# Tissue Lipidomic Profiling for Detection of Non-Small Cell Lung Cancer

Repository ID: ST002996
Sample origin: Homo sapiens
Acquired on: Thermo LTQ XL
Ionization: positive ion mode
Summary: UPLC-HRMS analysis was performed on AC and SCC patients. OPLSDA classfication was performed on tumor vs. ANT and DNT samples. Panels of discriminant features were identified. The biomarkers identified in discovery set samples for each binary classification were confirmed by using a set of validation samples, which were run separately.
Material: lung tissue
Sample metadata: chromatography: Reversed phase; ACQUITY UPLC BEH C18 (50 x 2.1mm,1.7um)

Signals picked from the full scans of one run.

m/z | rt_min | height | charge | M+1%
821.673 | 11.18 | 1.2e6 | - | -
628.375 | 11.18 | 1.0e6 | - | -
779.619 | 11.18 | 8.5e5 | 1 | 70
818.642 | 11.18 | 7.4e5 | - | -
186.639 | 11.20 | 1.4e6 | - | -
784.526 | 11.20 | 9.3e5 | - | -
747.118 | 11.20 | 8.1e5 | - | -
601.519 | 11.20 | 7.7e5 | - | -
732.611 | 11.22 | 3.5e6 | - | -
598.577 | 11.22 | 1.3e6 | - | -
1153.801 | 11.22 | 7.6e5 | - | -
783.603 | 11.22 | 6.2e5 | - | -
118.065 | 11.22 | 5.6e5 | - | -
827.660 | 11.24 | 2.5e6 | - | -
746.498 | 11.24 | 2.1e6 | 1 | 54
739.627 | 11.24 | 1.7e6 | - | -
852.676 | 11.24 | 1.4e6 | - | -
746.480 | 11.24 | 1.2e6 | - | -
632.572 | 11.24 | 1.0e6 | - | -
415.211 | 11.24 | 6.7e5 | - | -
764.554 | 11.24 | 5.7e5 | - | -
290.269 | 11.24 | 5.0e5 | - | -
742.573 | 11.26 | 2.2e6 | 1 | 59
606.578 | 11.26 | 6.3e5 | - | -
186.890 | 11.26 | 6.2e5 | - | -
251.200 | 11.26 | 5.1e5 | - | -
568.566 | 11.28 | 7.2e6 | 1 | 39
808.666 | 11.28 | 5.6e6 | - | -
1152.797 | 11.28 | 9.2e5 | - | -
136.021 | 11.28 | 8.6e5 | - | -
280.263 | 11.30 | 7.2e5 | - | -
575.559 | 11.30 | 7.1e5 | - | -
151.061 | 11.30 | 6.0e5 | - | -
575.503 | 11.30 | 5.0e5 | - | -
662.571 | 11.32 | 7.2e6 | - | -
103.112 | 11.32 | 4.3e6 | - | -
790.653 | 11.32 | 1.3e6 | 1 | 59
783.635 | 11.32 | 8.5e5 | - | -
835.689 | 11.32 | 8.1e5 | 1 | 81
754.618 | 11.32 | 6.2e5 | - | -
645.544 | 11.32 | 5.8e5 | - | -
629.604 | 11.32 | 5.8e5 | - | -
664.578 | 11.34 | 9.6e5 | - | -
570.573 | 11.34 | 8.4e5 | - | -
261.242 | 11.34 | 6.1e5 | - | -
809.671 | 11.36 | 3.0e6 | 1 | 40
848.615 | 11.36 | 2.0e6 | 1 | 41
383.331 | 11.36 | 1.2e6 | - | -
631.565 | 11.36 | 1.1e6 | - | -
677.530 | 11.36 | 9.0e5 | - | -
502.292 | 11.36 | 8.4e5 | - | -
775.544 | 11.36 | 7.6e5 | - | -
717.590 | 11.36 | 7.4e5 | - | -
624.556 | 11.36 | 6.6e5 | - | -
200.165 | 11.36 | 5.9e5 | - | -
369.351 | 11.36 | 5.7e5 | - | -
766.540 | 11.36 | 5.4e5 | - | -
900.683 | 11.38 | 6.6e6 | 1 | 57
646.610 | 11.38 | 1.3e6 | - | -
838.557 | 11.38 | 7.5e5 | - | -
655.565 | 11.38 | 7.0e5 | - | -
738.581 | 11.40 | 8.8e5 | - | -
638.568 | 11.40 | 7.8e5 | - | -
867.592 | 11.40 | 6.3e5 | - | -
849.655 | 11.42 | 6.7e6 | - | -
904.589 | 11.42 | 8.9e5 | - | -
764.663 | 11.42 | 8.7e5 | - | -
780.629 | 11.42 | 7.3e5 | - | -
750.625 | 11.42 | 7.3e5 | - | -
688.586 | 11.44 | 3.3e6 | 1 | 49
782.649 | 11.44 | 1.9e6 | 1 | 35
659.597 | 11.44 | 1.7e6 | - | -
865.579 | 11.44 | 8.7e5 | - | -
830.645 | 11.44 | 6.8e5 | - | -
793.627 | 11.44 | 6.5e5 | - | -
356.352 | 11.44 | 5.6e5 | - | -
1126.780 | 11.44 | 5.3e5 | - | -
895.623 | 11.46 | 7.7e5 | - | -
256.263 | 11.46 | 7.1e5 | - | -
820.654 | 11.46 | 6.4e5 | - | -
183.640 | 11.46 | 6.3e5 | - | -
594.581 | 11.46 | 5.7e5 | - | -
146.980 | 11.46 | 4.8e5 | - | -
830.605 | 11.48 | 1.7e6 | - | -
640.588 | 11.48 | 7.7e5 | - | -
799.547 | 11.48 | 5.9e5 | - | -
835.603 | 11.50 | 9.7e5 | - | -
690.543 | 11.50 | 6.9e5 | - | -
184.069 | 11.50 | 6.3e5 | - | -
360.150 | 11.50 | 5.6e5 | - | -
607.563 | 11.52 | 2.9e6 | 1 | 45
757.591 | 11.52 | 2.5e6 | - | -
660.599 | 11.52 | 9.6e5 | - | -
835.663 | 11.52 | 9.6e5 | - | -
878.691 | 11.54 | 9.8e5 | - | -
774.538 | 11.54 | 9.8e5 | - | -
633.580 | 11.56 | 3.0e6 | - | -
869.609 | 11.57 | 1.9e6 | - | -
821.598 | 11.57 | 1.4e6 | - | -
670.612 | 11.57 | 1.3e6 | - | -
